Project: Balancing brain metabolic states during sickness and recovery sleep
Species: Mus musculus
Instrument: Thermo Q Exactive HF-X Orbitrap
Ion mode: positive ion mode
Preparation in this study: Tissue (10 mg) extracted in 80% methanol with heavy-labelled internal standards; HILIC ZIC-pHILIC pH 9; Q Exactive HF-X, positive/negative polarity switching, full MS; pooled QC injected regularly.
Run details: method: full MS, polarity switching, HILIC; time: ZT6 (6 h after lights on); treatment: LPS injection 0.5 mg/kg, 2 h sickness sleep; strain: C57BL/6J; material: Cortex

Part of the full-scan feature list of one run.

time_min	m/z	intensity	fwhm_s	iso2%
2.79	647.4580	4.5e5	37	-
2.81	247.2094	2.5e6	21	-
2.81	545.4599	6.4e5	55	-
2.81	400.2438	2.6e5	41	-
2.82	124.0586	6.2e6	25	16
2.82	74.0599	4.1e6	12	-
2.82	192.0688	6.1e5	7	-
2.82	208.1078	6.0e5	24	-
2.82	231.1237	3.7e5	17	-
2.82	190.0973	3.6e5	20	-
2.82	71.0603	2.9e5	8	-
2.84	102.0913	6.3e6	9	-
2.84	524.3704	2.6e6	15	-
2.84	103.0865	1.1e6	11	-
2.84	454.2920	1.1e6	9	-
2.84	76.0392	9.7e5	10	-
2.84	480.3078	7.8e5	17	-
2.84	193.1335	7.4e5	29	-
2.84	128.0454	4.7e5	34	-
2.84	306.1808	3.5e5	9	-
2.84	228.2322	3.4e5	8	-
2.84	216.1592	3.4e5	11	-
2.84	191.0855	2.9e5	28	-
2.86	126.1025	6.1e6	6	-
2.86	97.0760	6.0e6	8	-
2.86	151.0978	5.1e6	6	-
2.86	122.0712	5.1e6	4	-
2.86	99.0552	5.0e6	13	-
2.86	101.0708	4.7e6	16	-
2.86	87.0916	3.5e6	6	-
2.86	163.0977	3.5e6	4	-
2.86	136.0869	3.4e6	4	-
2.86	113.0708	3.3e6	8	-
2.86	137.0821	3.2e6	6	-
2.86	153.1134	3.2e6	6	-
2.86	111.0916	3.1e6	4	-
2.86	166.0974	3.0e6	26	-
2.86	165.1134	2.8e6	11	-
2.86	138.1025	2.8e6	4	-
2.86	101.0345	2.5e6	9	-
2.86	149.0821	2.5e6	6	-
2.86	125.0821	2.5e6	10	-
2.86	140.0817	2.4e6	8	-
2.86	178.1086	2.1e6	6	-
2.86	84.0556	1.9e6	18	-
2.86	176.0930	1.8e6	6	-
2.86	139.0977	1.7e6	8	-
2.86	99.0916	1.6e6	3	-
2.86	109.0760	1.6e6	6	-
2.86	81.0447	1.6e6	10	-
2.86	127.0865	1.4e6	12	-
2.86	115.0865	1.3e6	10	-
2.86	95.0603	1.3e6	13	-
2.86	142.0975	1.3e6	4	-
2.86	192.1242	1.2e6	8	-
2.86	400.3415	1.2e6	11	-
2.86	175.0977	1.2e6	4	-
2.86	164.0930	1.2e6	6	-
2.86	179.0926	1.2e6	4	-
2.86	167.1290	1.1e6	4	-
2.86	161.0821	1.1e6	9	-
2.86	188.0930	1.1e6	3	-
2.86	177.1134	1.1e6	6	-
2.86	115.0501	1.1e6	12	-
2.86	150.1025	1.0e6	8	-
2.86	154.0974	1.0e6	13	-
2.86	167.0927	1.0e6	15	-
2.86	114.1025	9.7e5	7	-
2.86	181.1081	9.7e5	10	-
2.86	100.0630	9.6e5	4	-
2.86	152.0817	9.4e5	8	-
2.86	138.0661	8.9e5	15	-
2.86	202.1090	8.2e5	7	-
2.86	148.0868	8.1e5	9	-
2.86	544.3391	7.8e5	13	-
2.86	217.1195	7.1e5	7	-
2.86	100.0868	7.0e5	9	-
2.86	140.1182	6.9e5	10	-
2.86	121.0760	6.8e5	3	-
2.86	134.0712	6.6e5	4	-
2.86	99.0746	6.5e5	3	-
2.86	117.0657	6.5e5	19	-
2.86	111.0552	6.4e5	17	-
2.86	135.0664	6.3e5	4	-
2.86	180.1243	6.1e5	7	-
2.86	155.1290	6.0e5	9	-
2.86	208.1190	5.9e5	7	-
2.86	107.0603	5.7e5	7	-
2.86	144.0766	5.7e5	11	-
2.86	169.1082	5.6e5	11	-
2.86	215.1038	5.6e5	6	-
2.86	206.1036	5.6e5	8	-
2.86	108.0555	5.4e5	8	-
2.86	231.1347	5.3e5	9	-
2.86	203.1035	5.0e5	6	-
2.86	100.0504	4.8e5	18	-
2.86	156.0767	4.7e5	19	-
2.86	82.0650	4.5e5	13	-
2.86	130.0974	4.4e5	17	-
2.86	129.1021	4.4e5	17	-
2.86	153.0769	4.3e5	18	-
2.86	225.1344	4.3e5	9	-
2.86	155.0926	4.2e5	9	-
2.86	205.1194	4.1e5	7	-
2.86	183.0875	3.7e5	13	-
2.86	156.1130	3.6e5	10	-
2.86	189.1132	3.6e5	13	-
2.86	168.1131	3.4e5	9	-
2.86	177.0770	3.3e5	6	-
2.86	181.1446	3.1e5	6	-
2.86	127.0978	3.1e5	7	-
2.86	90.0549	2.8e5	12	-
2.88	202.1543	3.2e6	4	-
2.88	210.0793	3.2e6	8	-
2.88	114.0661	2.6e6	29	-
2.88	106.0862	2.1e6	8	-
2.88	245.1381	1.6e6	4	-
2.88	230.1399	9.7e5	27	-
2.88	242.2838	8.8e5	7	-
2.88	313.1753	8.0e5	33	-
2.88	89.0708	7.7e5	11	-
2.88	89.0790	4.8e5	108	-
2.88	123.0915	4.6e5	8	-
2.88	131.0814	3.4e5	10	-
2.90	130.0861	4.9e6	10	-
2.90	372.3101	4.1e6	4	-
2.90	310.1770	3.1e6	4	-
2.90	148.0424	2.7e6	3	-
2.90	146.1173	2.7e6	6	-
2.90	574.2316	2.1e6	4	-
2.90	203.1584	1.7e6	8	-
2.90	494.3228	1.7e6	4	-
2.90	370.2941	1.6e6	4	-
2.90	203.0182	1.6e6	4	-
2.90	240.2317	1.1e6	4	-
2.90	233.1494	1.1e6	4	-
2.90	227.1276	9.4e5	6	-
2.90	81.0697	8.3e5	6	-
2.90	94.0651	6.7e5	27	-
2.90	85.0636	6.4e5	7	-
2.90	361.0443	6.1e5	4	-
2.90	108.0807	4.2e5	46	-
2.90	177.0909	3.1e5	13	-
2.92	323.1692	5.7e6	7	-
2.92	80.0493	3.7e6	4	-
2.92	189.1229	2.4e6	3	-
2.92	170.1173	2.3e6	6	-
2.92	219.1338	2.3e6	7	-
2.92	184.1694	2.1e6	4	-
2.92	85.0644	1.9e6	4	-
2.92	147.0651	1.8e6	7	-
2.92	187.0963	1.7e6	6	-
2.92	343.2950	1.6e6	6	-
2.92	97.0395	1.6e6	6	-
2.92	96.0442	1.4e6	6	-
2.92	305.1588	1.4e6	3	-
2.92	201.3466	1.4e6	6	-
2.92	110.0599	1.3e6	7	-
2.92	228.1226	1.3e6	6	-
2.92	176.0374	1.2e6	4	-
2.92	310.2216	1.2e6	4	-
2.92	119.0602	1.2e6	6	-
2.92	142.1223	1.1e6	4	-
2.92	463.1452	7.3e5	9	-
2.92	158.0810	5.5e5	16	-
2.92	160.0965	5.1e5	7	-
2.92	170.0922	4.1e5	10	-
2.92	74.0963	3.7e5	18	-
2.92	180.1017	3.4e5	9	-
2.94	298.0961	3.6e6	4	-
2.94	127.0500	3.4e6	7	-
2.94	177.0867	3.3e6	3	-
2.94	159.0761	2.5e6	6	-
2.94	472.2104	1.8e6	4	-
2.94	147.0761	1.5e6	6	-
2.94	182.0478	1.1e6	3	-
2.94	512.2416	1.1e6	3	-
2.94	260.1600	9.6e5	7	-
2.94	204.1236	9.3e5	12	-
2.94	128.0704	7.6e5	9	-
2.94	229.1187	7.6e5	10	-
2.94	164.0816	7.5e5	8	-
2.94	153.0908	5.9e5	8	-
2.94	246.1867	5.7e5	9	-
2.94	112.0756	4.3e5	17	-
2.94	235.1684	3.8e5	8	-
2.94	136.1049	3.0e5	29	-
2.94	130.0610	2.8e5	22	-
2.96	134.0268	4.3e6	6	-
2.96	193.1083	8.6e5	9	-
2.96	116.0705	7.0e5	37	-
2.96	488.2049	6.6e5	6	-
2.96	172.0966	4.8e5	16	-
2.96	174.1123	4.7e5	3	-
2.96	138.0340	4.6e5	9	-
2.96	72.0446	4.2e5	9	-
2.96	141.0770	4.1e5	24	-
2.97	85.0759	5.2e6	4	-
2.97	202.1755	1.5e6	8	-
2.97	151.0978	6.0e5	3	-
2.97	414.3319	4.2e5	8	-
2.97	102.0661	4.1e5	30	-
2.97	129.0657	4.0e5	7	-
2.99	260.1852	8.0e5	8	-
2.99	380.2553	6.2e5	10	-
2.99	88.0214	5.8e5	11	-
2.99	119.0896	4.4e5	40	-
2.99	146.0923	3.1e5	8	-
2.99	208.1079	2.9e5	60	-
3.01	212.0886	4.3e5	7	-
3.03	250.0932	2.1e6	8	-
3.03	196.1179	1.7e6	8	-
3.05	135.1015	3.3e6	52	-
3.07	191.0484	1.6e6	15	-
3.09	434.1949	1.4e6	17	-
3.09	132.0654	9.1e5	17	-
3.11	194.0844	4.7e6	19	-
3.11	209.1283	1.6e6	9	-
3.11	142.0862	2.8e5	36	-
3.12	212.1010	4.5e5	82	-
3.12	209.1032	2.8e5	16	-
3.14	124.0967	2.0e6	51	-
3.14	140.0817	1.8e6	4	-
3.14	110.0712	1.5e6	4	-
3.14	84.0555	1.4e6	4	-
3.14	86.0600	1.3e6	111	-
3.14	122.0712	1.3e6	4	-
3.14	179.0927	1.3e6	4	-
3.14	137.0821	1.2e6	6	-
3.14	136.0869	9.8e5	4	-
3.14	149.0821	8.8e5	4	-
3.14	217.1194	8.3e5	4	-
3.14	151.0979	8.0e5	6	-
3.14	165.0770	8.0e5	6	-
3.14	152.0818	7.4e5	6	-
3.14	193.1084	7.0e5	6	-
3.14	154.0973	6.0e5	4	-
3.14	191.0927	5.8e5	6	-
3.14	176.0929	5.6e5	8	-
3.14	206.1035	5.5e5	6	-
3.14	156.0767	5.4e5	4	-
3.14	181.1083	5.2e5	4	-
3.14	194.1035	4.8e5	4	-
3.14	155.0926	4.4e5	6	-
3.14	182.0922	3.4e5	4	-
3.14	90.0549	3.4e5	22	-
3.14	169.1082	3.2e5	6	-
3.14	212.0691	3.2e5	13	-
3.14	142.0611	3.1e5	7	-
3.14	232.1189	3.0e5	4	-
3.14	168.0766	2.9e5	10	-
3.14	204.0869	2.8e5	10	-
3.14	244.1184	2.8e5	18	-
3.16	240.0711	5.9e5	15	-
3.16	213.0942	2.7e5	16	-
3.20	122.0811	1.5e6	60	-
3.20	184.0968	1.0e6	18	-
3.20	242.0996	6.6e5	16	-
3.20	190.0497	6.4e5	187	-
3.20	246.1142	4.5e5	15	-
3.22	202.1075	2.2e6	18	-
3.22	324.0912	3.3e5	19	-
3.24	168.0325	5.0e5	15	-
3.24	126.0219	4.7e5	13	-
3.24	323.1808	2.6e5	18	-
3.26	202.1756	4.4e5	6	-
3.26	222.1218	4.4e5	13	-
3.26	220.1129	3.7e5	4	-
3.27	194.0845	5.0e6	26	-
3.27	171.1491	8.6e5	58	-
3.27	423.1822	7.5e5	57	-
3.27	146.9803	4.9e5	102	-
3.27	372.1861	4.5e5	10	-
3.29	337.1489	2.1e6	10	-
3.29	219.0863	7.3e5	10	-
3.29	203.1026	3.4e5	18	-
3.31	355.1595	1.6e6	10	-
3.31	85.0760	1.5e6	4	-
3.31	246.1698	1.2e6	13	-
3.31	103.0866	4.8e5	4	-
3.35	99.0441	2.6e5	15	-
3.37	113.0345	1.2e6	12	-
3.39	315.1580	3.2e5	54	-
3.40	150.1125	6.2e5	31	-
3.42	85.0760	2.3e6	3	-
3.42	114.0662	2.1e6	35	-
3.42	103.0866	6.9e5	6	-
3.42	97.0760	6.0e5	4	-
3.42	137.0822	4.3e5	6	-
3.42	212.0703	3.5e5	12	-
3.42	76.0393	3.2e5	10	-
3.44	193.1335	4.8e5	114	-
3.46	172.2059	1.4e6	15	-
3.46	171.0764	8.6e5	31	-
3.46	212.0894	3.6e5	18	-
3.59	144.0655	7.8e5	25	-
3.61	162.0760	9.9e5	28	-
3.63	171.1127	3.8e6	78	-
3.65	180.0324	1.6e6	10	-
3.65	245.1494	6.7e5	18	-
3.65	253.1279	3.9e5	16	-
3.65	432.1793	3.2e5	18	-
3.65	396.0813	2.6e5	13	-
3.67	212.0893	4.4e5	20	-
3.78	132.0655	7.9e5	14	-
3.78	103.0866	5.0e5	5	-
3.80	125.0709	4.1e6	6	-
3.82	114.0550	5.9e5	24	-
3.84	159.0764	3.1e5	13	-
3.87	232.1542	5.9e6	19	-
3.87	212.1197	3.5e5	6	-
3.89	241.0582	3.4e5	11	-
3.91	139.0501	2.9e6	13	-
3.91	67.0247	2.6e6	6	-
3.91	280.1619	3.6e5	110	-
3.91	304.2478	3.6e5	185	-
3.91	136.0741	3.4e5	19	-
3.91	67.2753	2.9e5	7	-
3.93	135.1015	3.3e6	34	-
3.93	124.0971	1.4e6	6	-
3.93	136.0483	3.6e5	7	-
3.93	134.0447	2.8e5	131	-
3.95	151.1117	3.2e5	101	-
3.95	332.3306	3.0e5	17	-
3.95	136.0867	3.0e5	7	-
3.97	268.1105	2.8e6	17	-
3.97	268.1294	5.3e5	21	-
3.97	212.0702	3.8e5	19	-
3.97	257.1128	3.0e5	16	-
3.99	114.0662	3.6e6	11	-
4.00	112.0868	1.7e6	6	-
4.00	98.0712	1.7e6	8	-
4.00	85.0760	1.6e6	4	-
4.00	268.0921	1.6e6	12	-
4.00	110.0712	1.4e6	4	-
4.00	126.1025	1.3e6	9	-
4.00	97.0760	9.8e5	4	-
4.00	119.0351	9.1e5	8	-
4.00	122.0712	8.4e5	4	-
4.00	95.0603	8.4e5	16	-
4.00	268.0871	7.7e5	10	-
4.00	136.0868	6.4e5	6	-
4.00	109.0759	5.2e5	6	-
4.00	103.0865	4.4e5	7	-
4.00	213.0947	4.1e5	75	-
4.00	152.0817	3.2e5	12	-
4.00	450.0545	2.7e5	15	-
4.00	204.1234	2.6e5	6	-
4.02	268.0949	4.6e6	10	14
4.02	268.0960	3.8e6	15	17
4.02	268.0684	3.0e6	17	-
4.02	268.0894	1.0e6	12	-
4.02	136.0647	7.5e5	15	-
4.02	272.0961	7.4e5	12	-
4.02	67.2755	6.1e5	16	-
4.02	79.0211	4.6e5	290	-
4.02	293.1037	4.3e5	16	-
4.02	136.0564	3.2e5	15	-
4.02	168.1230	2.9e5	78	-
4.04	136.0490	7.8e5	10	-
4.04	67.2761	4.9e5	16	-
4.04	269.3845	4.3e5	13	-
4.04	266.8321	3.8e5	13	-
4.04	371.0808	3.2e5	11	-
4.06	67.0247	5.8e6	11	-
4.06	67.0252	4.8e6	15	-
4.06	543.1857	7.1e5	11	-
4.06	647.4578	4.9e5	61	-
4.06	214.0990	4.9e5	90	-
4.06	320.2427	3.8e5	18	-
4.06	178.0717	2.7e5	17	-
4.08	137.0650	6.3e6	18	-
4.08	118.0862	4.6e6	30	-
4.08	294.1001	1.4e6	16	-
4.08	390.0877	1.2e6	22	-
4.08	489.3973	4.0e5	87	-
4.08	111.0804	3.9e5	58	-
4.08	171.1379	3.5e5	119	-
4.08	212.1207	3.5e5	34	-
4.08	161.0960	3.4e5	70	-
4.08	112.0504	3.2e5	18	-
4.08	282.0731	3.1e5	28	-
4.10	137.0587	2.0e6	17	-
4.10	372.0772	1.0e6	24	-
4.10	268.0796	6.7e5	13	-
4.12	125.0709	4.4e6	12	-
4.12	172.2059	1.2e6	17	-
4.12	461.1806	5.6e5	19	-
4.14	194.0845	5.4e6	28	-
4.14	136.0586	9.8e5	10	-
4.14	212.0889	5.3e5	22	-
4.14	212.0890	4.7e5	38	-
4.14	663.4527	4.4e5	30	-
4.14	389.0914	3.1e5	25	-
4.14	268.1314	3.0e5	13	-
4.14	196.0802	3.0e5	83	-
4.14	256.1653	2.6e5	92	-
4.15	289.2481	3.5e5	10	-
4.17	125.0709	4.2e6	7	-
4.17	268.1369	1.6e6	15	-
